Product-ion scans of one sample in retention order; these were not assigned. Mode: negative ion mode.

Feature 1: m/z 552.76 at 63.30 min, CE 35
big peaks | 456.21; 221.92
mid-size peaks | 516.20; 457.31
small peaks | 536.99; 535.34; 533.84; 517.09; 514.34; 508.20; 506.80; 495.05; 466.92; 462.07; 454.41; 453.07; 408.18; 395.18; 369.20; 304.05; 203.94; 202.00; 168.89

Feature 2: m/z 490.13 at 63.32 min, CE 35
big peaks | 454.20
small peaks | 471.82; 443.86

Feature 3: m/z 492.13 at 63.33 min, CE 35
big peaks | 456.34
mid-size peaks | 455.26; 454.23; 445.37
small peaks | 446.29

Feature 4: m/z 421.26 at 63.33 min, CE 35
big peaks | 403.48; 384.95; 375.28; 357.44; 325.24
mid-size peaks | 386.41; 378.34; 377.58; 356.78; 353.13; 339.44
small peaks | 402.03; 389.44; 376.60; 360.81; 358.06; 341.34; 331.24; 305.09; 291.19; 281.39; 271.24; 268.01; 257.07; 205.18

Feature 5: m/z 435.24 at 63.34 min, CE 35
big peaks | 389.11
mid-size peaks | 435.08; 420.72; 417.31; 416.66; 413.20; 400.26; 399.24; 398.22; 397.33; 396.05; 371.44; 367.16; 342.93; 338.90; 337.27; 305.31
small peaks | 418.11; 412.06; 363.19; 353.47; 349.11; 332.98; 293.16; 269.50; 238.94; 228.94; 217.14; 177.48; 148.77; 143.06

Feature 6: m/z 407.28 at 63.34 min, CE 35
big peaks | 389.28; 361.17; 311.03
mid-size peaks | 343.50; 312.09; 292.95
small peaks | 390.00; 388.62; 372.41; 371.73; 370.17; 363.18; 345.39; 341.47; 340.22; 329.32; 325.39; 299.20; 275.09; 176.70

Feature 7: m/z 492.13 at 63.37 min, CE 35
big peaks | 456.26
mid-size peaks | 455.28; 454.23; 445.37
small peaks | 474.20; 473.33; 448.18; 446.46; 407.10

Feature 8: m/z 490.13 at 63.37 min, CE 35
big peaks | 454.23
small peaks | 452.31

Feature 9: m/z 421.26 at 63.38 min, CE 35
big peaks | 375.35; 357.24
mid-size peaks | 403.21; 388.23; 386.28; 385.06; 325.27
small peaks | 421.03; 405.21; 401.44; 393.07; 390.98; 382.83; 379.17; 374.67; 358.03; 355.14; 341.23; 339.53; 333.17; 321.37; 283.15; 271.37; 266.22; 229.00; 225.06; 223.19; 171.09; 154.86

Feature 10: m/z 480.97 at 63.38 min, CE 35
big peaks | 435.45; 434.38; 385.13; 331.06
mid-size peaks | 462.35; 444.38; 413.21; 405.29; 384.08; 336.90; 333.06; 220.09; 200.62
small peaks | 472.10; 463.83; 462.99; 461.16; 457.12; 454.39; 445.21; 442.54; 439.20; 437.49; 421.13; 418.39; 400.40; 370.27; 365.22; 281.12; 269.26; 265.26; 244.98; 234.98; 231.07; 168.90

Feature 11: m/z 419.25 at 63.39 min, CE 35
big peaks | 373.14
mid-size peaks | 401.04; 355.29
small peaks | 400.11; 399.01; 389.83; 384.18; 383.14; 375.46; 374.72; 372.22; 359.49; 358.47; 353.50; 351.20; 337.30; 333.01; 289.35

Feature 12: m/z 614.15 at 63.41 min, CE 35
big peaks | 568.03
mid-size peaks | 604.48; 598.24; 596.35; 595.28; 571.27; 567.04; 540.17; 534.45; 523.72; 431.94
small peaks | 603.22; 572.13; 558.89; 552.45; 549.77; 541.96; 522.38; 517.58; 487.35; 389.14; 340.02

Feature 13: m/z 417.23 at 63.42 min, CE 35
big peaks | 373.30
mid-size peaks | 355.37; 337.28
small peaks | 413.18; 411.23; 402.22; 401.17; 386.42; 385.49; 384.21; 383.14; 381.22; 376.31; 375.13; 364.96; 357.51; 351.48; 348.37; 331.10; 323.32; 321.90; 287.06; 279.46; 273.00; 227.23

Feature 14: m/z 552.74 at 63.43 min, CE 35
big peaks | 456.26; 221.91
mid-size peaks | 535.63; 516.10; 506.13; 457.17
small peaks | 552.81; 534.36; 522.74; 517.10; 514.23; 508.38; 506.77; 478.53; 462.65; 454.40; 435.05; 387.40; 365.05; 282.88; 222.96; 220.76; 219.80; 204.79; 203.90; 167.01

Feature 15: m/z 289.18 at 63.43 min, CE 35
big peaks | 271.22
small peaks | 273.17

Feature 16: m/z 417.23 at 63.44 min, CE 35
big peaks | 373.30; 371.37; 353.25
mid-size peaks | 399.26; 370.72
small peaks | 401.01; 389.44; 388.18; 382.28; 381.43; 380.26; 375.01; 372.51; 345.17; 331.80; 288.87; 265.03; 247.37; 217.10; 167.98; 160.91; 145.09; 126.92

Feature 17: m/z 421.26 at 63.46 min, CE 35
big peaks | 375.09; 357.32
mid-size peaks | 402.93; 386.20; 385.16; 374.16; 341.32; 339.39; 325.25
small peaks | 414.31; 410.86; 407.37; 401.23; 398.34; 396.36; 393.12; 377.22; 373.07; 366.08; 363.39; 359.08; 337.55; 333.28; 314.24; 313.06; 311.54; 305.19; 283.14; 273.15; 263.23; 233.22; 223.29; 222.20; 185.23

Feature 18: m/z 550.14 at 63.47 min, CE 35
big peaks | 454.27; 219.88
mid-size peaks | 514.33
small peaks | 534.58; 533.32; 532.49; 531.64; 513.59; 512.14; 505.88; 503.94; 496.94; 488.15; 478.29; 275.22; 201.94

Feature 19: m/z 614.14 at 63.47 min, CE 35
big peaks | 604.71; 583.75
mid-size peaks | 599.36; 596.94; 581.61; 578.42; 569.33; 568.07; 552.16; 550.38; 530.04; 528.67; 526.04; 368.24
small peaks | 595.89; 586.06; 570.38; 445.03

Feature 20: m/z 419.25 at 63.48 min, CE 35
big peaks | 373.13; 355.37
mid-size peaks | 401.26
small peaks | 403.32; 401.91; 399.05; 391.40; 384.09; 379.48; 375.92; 375.21; 373.90; 337.36; 335.22; 333.18; 329.18; 316.75; 306.00; 272.86; 229.23; 221.23; 201.26; 197.67; 165.98

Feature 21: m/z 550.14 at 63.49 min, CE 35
big peaks | 456.32
mid-size peaks | 221.83
small peaks | 535.20; 534.56; 533.94; 523.94; 516.39; 515.78; 514.26; 508.29; 506.92; 506.13; 479.21; 463.42; 271.27; 220.63; 219.86; 168.81

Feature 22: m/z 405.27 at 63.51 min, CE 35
big peaks | 359.27
mid-size peaks | 341.26
small peaks | 387.27; 370.01; 369.18; 361.13; 351.57; 325.40; 263.26

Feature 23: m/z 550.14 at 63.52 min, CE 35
big peaks | 454.20; 219.83
mid-size peaks | 514.19
small peaks | 549.99; 542.77; 540.48; 531.25; 527.98; 504.30; 503.19; 496.93; 493.27; 488.47; 470.33; 466.19; 456.85; 390.28; 201.83

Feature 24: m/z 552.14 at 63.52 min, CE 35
big peaks | 456.28
mid-size peaks | 221.88
small peaks | 535.13; 533.96; 523.91; 516.06; 514.21; 508.23; 507.38; 506.20; 492.36; 460.44; 454.02; 422.90; 219.97; 204.00

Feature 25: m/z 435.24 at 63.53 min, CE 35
big peaks | 417.41; 400.07; 389.52
mid-size peaks | 435.06; 398.73; 388.84; 387.71; 371.24; 337.19; 305.17; 288.96
small peaks | 429.17; 420.15; 418.57; 415.16; 407.16; 391.48; 390.72; 373.23; 372.25; 370.15; 368.15; 367.07; 353.32; 351.14; 338.90; 332.42; 307.27; 295.22; 271.04; 269.15; 233.10; 227.25; 219.05; 154.99; 142.77

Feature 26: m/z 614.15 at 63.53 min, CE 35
big peaks | 596.68; 595.70; 593.90; 569.92; 568.28
mid-size peaks | 592.67; 578.50; 557.80; 555.04; 546.14; 545.05; 540.04; 538.02; 534.06; 527.18; 518.14; 497.10; 486.57; 477.34; 422.22; 263.77
small peaks | 570.54; 528.88

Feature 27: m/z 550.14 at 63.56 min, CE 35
big peaks | 454.30
mid-size peaks | 532.08; 514.28; 504.06; 219.90
small peaks | 530.05; 509.55; 465.16; 459.96; 421.24; 201.87; 177.94; 166.90

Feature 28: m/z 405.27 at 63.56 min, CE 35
big peaks | 359.20
mid-size peaks | 341.37
small peaks | 387.53; 370.10; 335.15; 309.08

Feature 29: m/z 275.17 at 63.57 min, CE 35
big peaks | 257.16
small peaks | 259.29

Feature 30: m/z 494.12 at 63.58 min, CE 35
big peaks | 458.27; 457.34; 456.26
mid-size peaks | 455.31
small peaks | 476.51; 475.68; 451.13; 448.66; 448.04; 447.38; 429.20; 379.15; 339.98

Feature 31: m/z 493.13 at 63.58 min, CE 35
big peaks | 457.28; 456.32
mid-size peaks | 455.30; 454.19
small peaks | 475.34; 474.65; 448.91; 447.42; 446.46; 288.95

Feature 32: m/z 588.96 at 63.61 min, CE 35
big peaks | 481.15
small peaks | 569.94; 566.35; 543.33; 542.68; 542.00; 331.17; 281.14

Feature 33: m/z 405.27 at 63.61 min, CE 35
big peaks | 359.33
mid-size peaks | 341.38
small peaks | 388.13; 387.22; 370.11; 369.43; 351.30; 308.84; 307.12

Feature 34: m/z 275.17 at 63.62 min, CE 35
big peaks | 257.18
small peaks | 259.21

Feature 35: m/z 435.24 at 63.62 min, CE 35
big peaks | 417.21; 389.25
mid-size peaks | 418.07; 400.29; 390.52; 371.17; 366.89; 363.47; 338.06; 288.11
small peaks | 416.21; 414.62; 407.94; 397.19; 391.51; 385.26; 381.08; 371.87; 364.98; 357.24; 354.86; 352.95; 339.34; 336.98; 329.32; 318.71; 305.13; 298.96; 289.03; 285.10; 273.05; 252.93; 250.60; 241.26; 215.16; 198.87

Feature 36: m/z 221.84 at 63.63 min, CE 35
big peaks | 203.82
small peaks | 221.87; 205.15; 181.00; 178.21; 176.99; 163.18; 126.00

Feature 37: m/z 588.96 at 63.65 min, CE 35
big peaks | 481.16
small peaks | 571.23; 570.62; 542.43; 528.00; 492.33; 478.21; 331.07

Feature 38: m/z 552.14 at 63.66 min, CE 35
big peaks | 456.29; 221.91
mid-size peaks | 516.16; 454.37
small peaks | 547.88; 536.07; 534.07; 523.81; 521.58; 514.33; 510.40; 506.23; 489.95; 489.23; 468.05; 460.22; 220.74; 220.06; 203.92; 202.08; 166.97

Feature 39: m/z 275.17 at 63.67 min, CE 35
big peaks | 257.24
small peaks | 259.25

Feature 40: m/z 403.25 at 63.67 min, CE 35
big peaks | 385.17; 357.20; 339.40
mid-size peaks | 367.31; 303.51
small peaks | 399.36; 393.49; 386.01; 375.26; 366.30; 358.93; 340.56; 334.95; 329.02; 315.61; 313.47; 308.29; 307.13; 273.38; 247.34; 245.03; 227.34; 216.78; 205.15; 192.79; 185.12; 153.06

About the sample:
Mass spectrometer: LTQ-FT (Thermo Fisher Scientific)
Sample: blank injection
Data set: LC-MS analysis of parsley
Repository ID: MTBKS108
